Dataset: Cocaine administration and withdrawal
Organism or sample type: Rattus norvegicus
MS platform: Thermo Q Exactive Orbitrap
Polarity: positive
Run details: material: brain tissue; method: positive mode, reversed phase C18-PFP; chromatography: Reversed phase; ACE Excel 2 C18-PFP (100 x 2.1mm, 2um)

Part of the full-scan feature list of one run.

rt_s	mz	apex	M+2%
168	315.3	3.2e4	-
168	486.3	3.1e4	-
168	749.4	3.0e4	-
168	462.2	2.7e4	-
169	195.1	7.9e4	-
169	697.9	6.1e4	-
169	207.0	6.0e4	-
169	276.2	4.7e4	-
169	892.2	4.3e4	-
169	828.0	3.9e4	-
169	639.3	3.0e4	-
169	981.9	2.8e4	-
169	719.6	2.7e4	-
169	852.5	8.3e4	-
169	682.8	7.0e4	-
169	896.7	5.5e4	-
169	615.2	5.0e4	-
169	846.6	5.0e4	-
169	339.2	4.1e4	-
169	734.0	3.7e4	-
169	990.0	3.0e4	-
169	741.5	2.9e4	-
169	661.0	2.9e4	-
170	682.2	1.1e5	-
170	651.3	7.5e4	-
170	574.0	6.5e4	-
170	271.2	6.0e4	-
170	806.1	4.3e4	-
170	333.1	4.1e4	-
170	918.3	2.8e4	-
170	933.0	2.8e4	-
170	508.4	7.5e4	-
170	753.7	6.7e4	-
170	475.9	6.6e4	-
170	399.3	6.5e4	-
170	846.0	5.6e4	-
170	538.2	4.0e4	-
170	546.2	3.3e4	-
170	396.4	3.1e4	-
170	784.9	3.0e4	-
